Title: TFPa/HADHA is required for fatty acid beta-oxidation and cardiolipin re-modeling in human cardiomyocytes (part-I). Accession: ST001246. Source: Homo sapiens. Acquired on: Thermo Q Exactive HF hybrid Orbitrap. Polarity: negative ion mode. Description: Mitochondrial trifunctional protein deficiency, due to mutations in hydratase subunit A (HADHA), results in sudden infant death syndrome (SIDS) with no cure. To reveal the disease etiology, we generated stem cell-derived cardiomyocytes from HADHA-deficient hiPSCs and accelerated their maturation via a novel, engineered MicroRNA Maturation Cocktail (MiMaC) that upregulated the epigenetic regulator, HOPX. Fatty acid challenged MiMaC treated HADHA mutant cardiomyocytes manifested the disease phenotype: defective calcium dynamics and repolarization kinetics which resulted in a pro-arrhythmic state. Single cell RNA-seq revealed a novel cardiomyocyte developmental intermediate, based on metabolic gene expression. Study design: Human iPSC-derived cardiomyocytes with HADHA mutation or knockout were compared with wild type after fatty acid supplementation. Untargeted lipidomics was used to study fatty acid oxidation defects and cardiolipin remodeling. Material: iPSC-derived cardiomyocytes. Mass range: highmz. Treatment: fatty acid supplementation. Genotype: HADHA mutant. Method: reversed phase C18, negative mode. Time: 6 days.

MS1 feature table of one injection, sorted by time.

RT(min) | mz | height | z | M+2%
6.22 | 1543.2127 | 7.4e4 | 1 | 56
6.22 | 1477.8756 | 6.0e4 | - | -
6.22 | 1479.9851 | 2.5e4 | - | -
6.22 | 1453.8455 | 2.4e4 | - | -
6.22 | 1479.8776 | 2.2e4 | - | -
6.22 | 1385.8674 | 2.1e4 | - | -
6.22 | 1562.1570 | 4.5e4 | 1 | 79
6.22 | 1622.1024 | 3.3e4 | 1 | -
6.22 | 1601.1589 | 2.8e4 | - | -
6.22 | 1636.1189 | 2.0e4 | - | -
6.22 | 1625.2078 | 1.7e4 | 1 | -
6.23 | 1606.0802 | 2.7e4 | 1 | -
6.23 | 1419.8621 | 2.6e4 | 1 | -
6.23 | 1454.8355 | 2.4e4 | 1 | 38
6.23 | 1575.2431 | 6.8e4 | 1 | -
6.23 | 1437.8454 | 6.4e4 | 1 | 47
6.23 | 1583.2470 | 5.8e4 | 1 | -
6.23 | 1403.8380 | 5.5e4 | - | -
6.23 | 1451.8595 | 5.3e4 | 1 | -
6.23 | 1358.8469 | 3.6e4 | - | -
6.23 | 1600.1677 | 3.4e4 | - | -
6.23 | 1553.1427 | 3.1e4 | - | -
6.23 | 1552.2321 | 2.8e4 | 1 | -
6.23 | 1659.2404 | 2.5e4 | 1 | 53
6.23 | 1569.2256 | 2.4e4 | 1 | -
6.23 | 1423.8244 | 2.3e4 | 1 | 51
6.23 | 1589.1231 | 2.1e4 | - | -
6.23 | 1637.1153 | 1.9e4 | - | -
6.24 | 1609.2671 | 1.0e5 | - | -
6.24 | 1391.8393 | 6.0e4 | 1 | 33
6.24 | 1377.8245 | 4.4e4 | 1 | 37
6.24 | 1370.1290 | 2.3e4 | 1 | 53
6.24 | 1602.2701 | 3.1e4 | - | -
6.24 | 1638.1057 | 1.7e4 | - | -
6.25 | 1610.2738 | 1.0e5 | 1 | -
6.25 | 1692.2769 | 2.0e4 | - | -
6.25 | 1667.2339 | 1.9e4 | - | -
6.25 | 1212.7522 | 2.1e4 | - | -
6.25 | 1691.2726 | 1.8e4 | - | -
6.26 | 1601.2683 | 3.2e4 | - | -
6.26 | 1361.8681 | 3.2e4 | - | -
6.26 | 1585.2682 | 4.3e4 | 1 | 43
6.26 | 1211.7495 | 3.1e4 | - | -
6.26 | 1603.2582 | 2.3e4 | - | -
6.27 | 1362.8713 | 2.6e4 | - | -
6.29 | 1597.1315 | 5.8e4 | 1 | -
6.29 | 1568.2086 | 3.4e4 | 1 | -
6.29 | 1642.1169 | 2.5e4 | - | -
6.29 | 1658.1077 | 1.8e4 | - | -
6.29 | 1633.0967 | 1.7e4 | - | -
6.29 | 1644.1214 | 1.7e4 | - | -
6.30 | 1596.1277 | 5.8e4 | - | -
6.30 | 1635.1966 | 1.8e4 | - | -
6.31 | 1572.1336 | 1.1e5 | 1 | -
6.31 | 1549.1375 | 1.1e5 | - | -
6.31 | 1577.1911 | 7.3e4 | - | -
6.31 | 1570.1109 | 5.0e4 | 1 | -
6.31 | 1578.2170 | 4.1e4 | - | -
6.31 | 1615.0914 | 3.6e4 | 1 | -
6.31 | 1656.1263 | 3.1e4 | 1 | -
6.31 | 1662.1376 | 3.0e4 | 1 | 97
6.31 | 1643.1279 | 2.7e4 | - | -
6.31 | 1511.1554 | 2.6e4 | - | -
6.31 | 1590.0982 | 2.4e4 | - | -
6.31 | 1632.2185 | 2.1e4 | - | -
6.31 | 1620.1174 | 1.9e4 | 1 | -
6.31 | 1644.2390 | 1.8e4 | 1 | -
6.31 | 1499.1266 | 8.8e4 | - | -
6.31 | 1639.1046 | 5.9e4 | 1 | 54
6.31 | 1634.2163 | 2.0e4 | - | -
6.31 | 1632.1983 | 2.0e4 | - | -
6.31 | 1594.1161 | 1.9e4 | - | -
6.32 | 1623.1114 | 2.7e4 | - | -
6.32 | 1606.1909 | 2.6e4 | 1 | -
6.32 | 1589.0817 | 1.7e4 | - | -
6.32 | 1498.1234 | 9.6e4 | - | -
6.32 | 1638.1120 | 5.8e4 | - | -
6.32 | 1617.1142 | 3.9e4 | 1 | -
6.32 | 1633.2120 | 2.7e4 | - | -
6.32 | 1425.1160 | 2.5e4 | 1 | 69
6.32 | 1595.1211 | 2.1e4 | - | -
6.33 | 1512.1395 | 3.0e4 | 1 | -
6.33 | 1622.1068 | 2.8e4 | - | -
6.33 | 1261.8516 | 1.8e4 | 1 | -
6.33 | 1583.1587 | 7.9e4 | 1 | -
6.33 | 1636.1207 | 6.2e4 | 1 | -
6.33 | 1630.1076 | 5.0e4 | 1 | 51
6.33 | 1399.0966 | 4.8e4 | 1 | 57
6.33 | 1514.1902 | 2.4e4 | 1 | -
6.33 | 1472.1398 | 2.0e4 | 1 | -
6.33 | 1563.1810 | 2.0e4 | - | -
6.33 | 1251.8788 | 1.9e4 | 1 | 38
6.33 | 1612.0835 | 5.3e4 | 1 | 100
6.33 | 1610.1041 | 4.8e4 | 1 | -
6.33 | 1591.0989 | 3.0e4 | - | -
6.34 | 1604.0871 | 3.2e4 | 1 | -
6.34 | 1588.0737 | 2.6e4 | - | -
6.34 | 1712.1070 | 1.9e4 | 1 | -
6.34 | 1687.0942 | 1.7e4 | - | -
6.34 | 1291.8626 | 6.5e4 | 1 | 39
6.34 | 1586.0595 | 2.5e4 | - | -
6.35 | 1912.3531 | 6.3e4 | 1 | 74
6.35 | 1609.1898 | 3.5e4 | - | -
6.35 | 1621.2396 | 3.0e4 | - | -
6.36 | 1542.1203 | 3.0e4 | - | -
6.36 | 1740.2878 | 2.3e4 | - | -
6.36 | 1886.3382 | 1.5e5 | 1 | 74
6.36 | 1618.2205 | 1.1e5 | 1 | 59
6.36 | 1675.2076 | 6.1e4 | - | -
6.36 | 1585.1613 | 4.5e4 | 1 | -
6.36 | 1608.1889 | 4.4e4 | - | -
6.36 | 1520.1326 | 3.7e4 | 1 | -
6.36 | 1568.1635 | 2.8e4 | - | -
6.36 | 1714.2666 | 2.6e4 | - | -
6.36 | 1969.3443 | 2.5e4 | 1 | -
6.37 | 1651.1686 | 2.9e4 | - | -
6.37 | 1587.0657 | 2.3e4 | - | -
6.37 | 1660.1897 | 1.8e4 | 1 | 61
6.37 | 1544.0967 | 1.8e4 | - | -
6.37 | 1543.1127 | 3.0e4 | - | -
6.37 | 1700.2247 | 2.2e4 | 1 | 84
6.37 | 1594.2122 | 1.3e5 | 1 | 12
6.37 | 1320.1286 | 9.8e4 | 1 | -
6.37 | 1674.2034 | 4.7e4 | - | -
6.37 | 1676.2059 | 4.0e4 | 1 | 74
6.37 | 1715.2717 | 2.8e4 | - | -
6.37 | 1332.1386 | 2.8e4 | - | -
6.37 | 1741.2883 | 2.4e4 | - | -
6.37 | 1215.7816 | 5.2e4 | 1 | 26
6.37 | 1860.3249 | 3.7e4 | 1 | 68
6.37 | 1968.3358 | 2.0e4 | - | -
6.38 | 1260.7817 | 6.9e4 | - | -
6.38 | 1518.1895 | 3.2e4 | 1 | -
6.38 | 1650.1628 | 2.9e4 | - | -
6.38 | 1646.2699 | 2.9e4 | 1 | 58
6.38 | 1331.1360 | 2.7e4 | - | -
6.38 | 1276.8084 | 2.5e4 | 1 | -
6.38 | 1652.1722 | 1.9e4 | - | -
6.38 | 1940.4075 | 1.7e4 | 1 | 55
6.38 | 1250.7497 | 1.7e4 | - | -
6.39 | 1274.7978 | 9.3e4 | 1 | -
6.39 | 1335.1300 | 7.7e4 | 1 | 38
6.39 | 1361.1459 | 5.1e4 | 1 | 48
6.39 | 1214.7767 | 4.9e4 | - | -
6.39 | 1636.2312 | 3.6e4 | 1 | 52
6.39 | 1251.7544 | 1.8e4 | - | -
6.39 | 1457.1119 | 8.7e4 | - | -
6.39 | 1544.2035 | 6.2e4 | 1 | -
6.39 | 1478.0926 | 5.7e4 | 1 | -
6.39 | 1261.7831 | 4.8e4 | 1 | 15
6.39 | 1450.1590 | 4.8e4 | 1 | 46
6.39 | 1248.7818 | 4.7e4 | 1 | -
6.39 | 1610.2143 | 4.6e4 | 1 | 51
6.39 | 1234.7660 | 3.1e4 | 1 | 35
6.39 | 1904.3524 | 2.4e4 | 1 | 79
6.39 | 1626.1958 | 2.3e4 | - | -
6.39 | 1624.1961 | 2.1e4 | - | -
6.40 | 1542.1904 | 8.6e4 | 1 | -
6.40 | 1625.1953 | 2.3e4 | - | -
6.40 | 1628.1884 | 1.8e4 | - | -
6.42 | 1497.1060 | 5.4e4 | - | -
6.42 | 1836.3245 | 4.7e4 | 1 | 67
6.42 | 1337.8669 | 4.6e4 | - | -
6.42 | 1474.1231 | 8.3e4 | 1 | -
6.42 | 1568.2051 | 6.5e4 | 1 | 63
6.42 | 1477.1820 | 6.3e4 | - | -
6.42 | 1810.3099 | 2.8e4 | 1 | 64
6.42 | 1863.3426 | 2.5e4 | 1 | 22
6.42 | 1492.0913 | 1.9e4 | 1 | -
6.43 | 1476.1830 | 6.7e4 | - | -
6.43 | 1496.1022 | 6.4e4 | - | -
6.43 | 1478.1829 | 3.0e4 | 1 | -
6.43 | 1428.0769 | 1.1e5 | 1 | 43
6.43 | 1522.1188 | 1.1e5 | 1 | -
6.43 | 1502.1638 | 7.2e4 | - | -
6.43 | 1513.0568 | 3.4e4 | - | -
6.43 | 1338.8713 | 3.2e4 | - | -
6.43 | 1311.8522 | 2.6e4 | - | -
6.43 | 1515.0640 | 2.2e4 | 1 | -
6.43 | 1373.8406 | 2.2e4 | 1 | -
6.43 | 1397.8902 | 2.2e4 | - | -
6.43 | 1580.0832 | 1.8e4 | - | -
6.44 | 1312.8564 | 1.8e4 | 1 | -
6.44 | 1536.0810 | 3.4e4 | 1 | -
6.44 | 1514.0612 | 3.4e4 | - | -
6.44 | 1517.0800 | 2.0e4 | - | -
6.44 | 1494.0922 | 1.8e4 | 1 | -
6.44 | 1581.0811 | 1.8e4 | - | -
6.44 | 1502.1971 | 8.9e4 | 1 | 46
6.44 | 1504.1060 | 4.6e4 | 1 | -
6.44 | 1512.0551 | 3.3e4 | - | -
6.44 | 1590.1083 | 3.0e4 | 1 | 97
6.44 | 1618.1152 | 2.0e4 | 1 | -
6.45 | 1532.1412 | 9.9e4 | 1 | -
6.45 | 1538.0684 | 6.9e4 | 1 | 97
6.45 | 1278.1024 | 1.7e4 | - | -
6.45 | 1513.1656 | 2.5e4 | - | -
6.46 | 1279.1029 | 1.7e4 | - | -
6.46 | 1543.1003 | 4.7e4 | 1 | 59
6.46 | 1541.0835 | 4.1e4 | 1 | -
6.46 | 1237.8468 | 1.9e4 | - | -
6.46 | 1578.0763 | 1.7e4 | - | -
6.46 | 1511.1625 | 1.3e5 | 1 | -
6.46 | 1520.1151 | 5.2e4 | 1 | -
6.46 | 1556.0996 | 3.9e4 | 1 | 41
6.46 | 1638.0919 | 2.6e4 | 1 | 66
6.46 | 1463.1404 | 2.2e4 | 1 | 35
6.46 | 1602.0846 | 1.9e4 | 1 | -
6.46 | 1647.0982 | 1.8e4 | 1 | -
6.46 | 1297.8691 | 1.8e4 | 1 | -
6.47 | 1562.1087 | 9.1e4 | 1 | 74
6.47 | 1518.1166 | 7.9e4 | - | -
6.47 | 1488.1457 | 4.7e4 | - | -
6.47 | 1499.1487 | 2.9e4 | - | -
6.47 | 1644.1100 | 2.2e4 | 1 | -
6.47 | 1570.1139 | 2.1e4 | 1 | -
6.47 | 1582.1046 | 1.8e4 | - | -
6.48 | 1462.1394 | 7.7e4 | - | -
6.48 | 1519.1222 | 6.5e4 | - | -
6.48 | 1489.1510 | 2.8e4 | - | -
6.48 | 1579.1831 | 2.8e4 | 1 | -
6.48 | 1613.1341 | 2.0e4 | - | -
6.48 | 1496.1485 | 1.2e5 | 1 | 48
6.48 | 1534.1533 | 8.1e4 | 1 | 44
6.48 | 1630.1355 | 7.4e4 | 1 | 77
6.48 | 1606.0927 | 4.7e4 | 1 | 84
6.48 | 1588.1325 | 3.6e4 | 1 | -
6.48 | 1624.1192 | 3.4e4 | 1 | 71
6.48 | 1556.1384 | 3.1e4 | 1 | 59
6.48 | 1646.1092 | 2.4e4 | - | -
6.48 | 1530.1413 | 6.0e4 | - | -
6.49 | 1611.1253 | 3.7e4 | 1 | -
6.49 | 1706.1208 | 1.7e4 | 1 | 76
6.49 | 1700.2856 | 8.8e4 | 1 | 62
6.49 | 1574.1521 | 7.8e4 | 1 | -
6.49 | 1564.1774 | 4.9e4 | 1 | -
6.49 | 1578.1747 | 4.3e4 | - | -
6.49 | 1586.1462 | 3.4e4 | 1 | -
6.49 | 1674.1283 | 1.7e4 | 1 | 77
6.50 | 1349.8671 | 3.0e4 | 1 | -
6.50 | 1598.1576 | 2.8e4 | - | -
6.50 | 1698.1595 | 2.5e4 | 1 | 62
6.51 | 1502.1582 | 8.0e4 | 1 | 38
6.51 | 1577.1680 | 7.3e4 | - | -
6.51 | 1768.3132 | 5.8e4 | 1 | -
6.51 | 1436.1340 | 3.6e4 | 1 | -
6.51 | 1620.1810 | 3.4e4 | 1 | -
6.51 | 1599.1510 | 2.2e4 | - | -
6.51 | 1602.1961 | 4.9e4 | 1 | 50
6.51 | 1383.8723 | 4.3e4 | 1 | 41
6.51 | 1674.2637 | 2.6e4 | 1 | 67
6.52 | 1667.2233 | 4.0e4 | 1 | 91
6.52 | 1631.2476 | 2.3e4 | 1 | 69
6.52 | 1563.2213 | 2.0e4 | - | -
6.52 | 1323.8509 | 7.8e4 | 1 | 38
6.52 | 1530.2343 | 6.7e4 | 1 | 72
6.52 | 1677.2500 | 6.5e4 | 1 | 59
6.52 | 1579.2598 | 5.0e4 | 1 | 87
6.52 | 1376.0978 | 4.6e4 | - | -
6.52 | 1601.2130 | 3.9e4 | - | -
6.52 | 1759.2513 | 2.5e4 | 1 | 57
6.52 | 1607.2641 | 2.3e4 | - | -
6.52 | 1773.2600 | 2.1e4 | 1 | 64
6.52 | 1705.2457 | 2.0e4 | 1 | 102
6.52 | 1618.2738 | 4.8e4 | 1 | -
6.53 | 1296.1214 | 4.5e4 | 1 | 34
6.54 | 1591.2526 | 8.4e4 | 1 | 75
6.54 | 1489.1864 | 4.2e4 | 1 | 88
6.54 | 1614.2822 | 2.7e4 | - | -
6.54 | 1533.2438 | 2.5e4 | 1 | -
6.54 | 1606.2652 | 2.0e4 | - | -
6.54 | 1361.1456 | 8.4e4 | 1 | 47
6.54 | 1828.3371 | 2.7e4 | 1 | 62
6.54 | 1627.2774 | 2.3e4 | - | -
6.54 | 1848.3714 | 2.0e4 | 1 | 74
6.54 | 1579.9776 | 1.9e4 | 1 | -
6.54 | 1341.9630 | 1.8e4 | 1 | 72
6.54 | 1253.8978 | 1.7e4 | - | -
6.54 | 1515.2234 | 1.3e5 | 1 | -
6.54 | 1293.1188 | 8.8e4 | 1 | 42
6.54 | 1545.2555 | 7.1e4 | 1 | 10
6.54 | 1539.2620 | 5.9e4 | 1 | -
6.54 | 1598.2525 | 5.5e4 | 1 | 66
6.54 | 1443.1233 | 5.4e4 | 1 | 53
6.54 | 1678.3659 | 5.2e4 | 1 | -
6.54 | 1319.1349 | 5.1e4 | - | -
6.54 | 1375.0948 | 4.7e4 | - | -
6.54 | 1617.2679 | 4.2e4 | - | -
6.54 | 1582.2611 | 4.1e4 | - | -
6.54 | 1834.3581 | 4.1e4 | 1 | 66
6.54 | 1706.3549 | 3.8e4 | 1 | -
6.54 | 1566.2408 | 3.5e4 | - | -
6.54 | 1447.1370 | 3.3e4 | 1 | 55
6.54 | 1820.3366 | 2.9e4 | - | -
6.54 | 1842.3556 | 2.8e4 | - | -
6.54 | 1377.1005 | 2.7e4 | 1 | -
6.54 | 1730.3986 | 1.9e4 | - | -
6.54 | 1373.1504 | 1.9e4 | 1 | -
6.54 | 1811.3971 | 1.9e4 | 1 | -
6.55 | 1355.8773 | 7.4e4 | 1 | 33
6.55 | 1415.8988 | 4.1e4 | 1 | 34
6.55 | 1843.4120 | 3.0e4 | 1 | -
6.55 | 1684.8693 | 2.8e4 | 1 | -
6.55 | 1674.8431 | 2.6e4 | 2 | -
6.55 | 1479.9870 | 2.5e4 | 1 | -
6.55 | 1321.1424 | 2.3e4 | 1 | 58
6.55 | 1817.3980 | 2.0e4 | 1 | 67
6.55 | 1673.8498 | 3.8e4 | 2 | -
6.55 | 1553.2730 | 2.7e4 | 1 | 59
6.55 | 1699.3642 | 2.2e4 | - | -
6.55 | 1626.3569 | 2.0e4 | - | -
6.55 | 1738.3409 | 6.3e4 | 1 | -
6.55 | 1677.8621 | 5.6e4 | 1 | -
6.55 | 1708.3576 | 2.7e4 | 1 | -
6.55 | 1706.8544 | 2.3e4 | 2 | -
6.56 | 1729.3879 | 3.6e4 | - | -
6.56 | 1686.8606 | 2.5e4 | 1 | -
6.56 | 1821.3447 | 2.5e4 | - | -
6.56 | 1670.8541 | 2.8e4 | 1 | -
6.56 | 1625.3543 | 3.6e4 | - | -
6.56 | 1653.3571 | 2.0e4 | - | -
6.57 | 1570.2637 | 9.7e4 | - | -
6.57 | 1664.8553 | 4.9e4 | 2 | -
6.57 | 1320.1377 | 4.8e4 | - | -
6.57 | 1756.3445 | 3.8e4 | - | -
6.57 | 1659.8472 | 3.6e4 | 1 | -
6.57 | 1702.3525 | 3.1e4 | 1 | -
6.57 | 1474.1543 | 3.0e4 | - | -
6.57 | 1771.3510 | 2.9e4 | - | -
6.57 | 1651.8475 | 2.9e4 | - | -
6.57 | 1677.3643 | 2.8e4 | - | -
6.57 | 1843.3532 | 2.7e4 | - | -
6.57 | 1427.1200 | 2.3e4 | 1 | -
6.57 | 1212.3023 | 2.1e4 | 1 | -
6.57 | 1653.8381 | 1.8e4 | 1 | -
6.57 | 1367.9826 | 1.8e4 | - | -
6.57 | 1215.3016 | 1.7e4 | - | -
6.57 | 1785.3742 | 1.7e4 | - | -
6.57 | 1648.8278 | 1.9e4 | 1 | -
6.58 | 1712.3273 | 4.9e4 | - | -
6.58 | 1401.1108 | 4.1e4 | 1 | 61
6.58 | 1624.3492 | 3.6e4 | - | -
6.58 | 1527.2583 | 2.4e4 | - | -
6.58 | 1710.3516 | 2.2e4 | - | -
6.58 | 1640.3272 | 1.9e4 | 1 | 84
6.58 | 1707.8480 | 1.8e4 | 1 | -
6.58 | 1698.8459 | 1.7e4 | 1 | 93
6.58 | 1689.3519 | 9.5e4 | 1 | 14
6.58 | 1565.2377 | 3.6e4 | - | -
6.58 | 1652.3543 | 3.4e4 | - | -
6.58 | 1307.1334 | 3.3e4 | - | -
6.58 | 1571.2672 | 3.1e4 | - | -
6.58 | 1652.8443 | 2.9e4 | - | -
6.58 | 1822.3552 | 2.9e4 | 1 | -
6.58 | 1473.1554 | 2.4e4 | - | -
6.58 | 1214.3018 | 2.1e4 | - | -
6.58 | 1816.3400 | 2.0e4 | - | -
6.58 | 1429.1224 | 2.0e4 | - | -
6.58 | 1788.3508 | 1.8e4 | - | -
6.58 | 1475.1601 | 1.8e4 | 1 | -
6.58 | 1513.2490 | 3.8e4 | 1 | -
6.58 | 1599.3370 | 3.4e4 | - | -
6.58 | 1658.8519 | 3.2e4 | - | -
6.58 | 1661.8323 | 2.3e4 | - | -
6.58 | 1803.3200 | 2.1e4 | - | -
6.58 | 1667.3473 | 2.0e4 | 1 | 64
6.58 | 1758.3314 | 1.9e4 | - | -
6.58 | 1645.8400 | 1.7e4 | 1 | -
6.58 | 1680.3452 | 3.1e4 | - | -
6.58 | 1693.3459 | 1.9e4 | 1 | -
6.59 | 1333.1503 | 1.0e5 | 1 | 44
6.59 | 1683.3348 | 2.9e4 | - | -
6.59 | 1308.1369 | 2.7e4 | 1 | -
6.59 | 1647.8331 | 2.2e4 | - | -
6.59 | 1794.3253 | 2.6e4 | - | -
6.59 | 1528.2635 | 2.1e4 | - | -
6.60 | 1743.3369 | 8.6e4 | 1 | 51
6.60 | 1713.3314 | 5.0e4 | 1 | -
6.60 | 1598.3359 | 2.9e4 | - | -
6.60 | 1757.3397 | 2.4e4 | - | -
6.60 | 1782.3374 | 2.3e4 | 1 | 100
6.60 | 1747.3169 | 1.9e4 | - | -
6.60 | 1594.2723 | 4.6e4 | 1 | -
6.60 | 1700.3291 | 7.1e4 | 1 | 68
6.60 | 1608.2946 | 5.0e4 | - | -
6.60 | 1650.2531 | 4.7e4 | - | -
6.60 | 1730.3110 | 4.2e4 | 1 | 49
6.60 | 1808.3436 | 3.8e4 | 1 | 73
6.60 | 1681.3412 | 3.4e4 | 1 | -
6.60 | 1824.3448 | 2.2e4 | 1 | 76
6.60 | 1802.3126 | 1.9e4 | - | -
6.60 | 1640.3097 | 1.9e4 | - | -
6.60 | 1799.3201 | 1.8e4 | - | -
6.60 | 1811.3120 | 1.7e4 | - | -
6.60 | 1795.3344 | 3.1e4 | 1 | 47
6.60 | 1649.2410 | 2.8e4 | - | -
6.61 | 1748.3197 | 1.8e4 | 1 | -
6.61 | 1719.3039 | 4.1e4 | 1 | 45
6.61 | 1703.2928 | 2.7e4 | 1 | -
6.61 | 1746.3208 | 2.8e4 | - | -
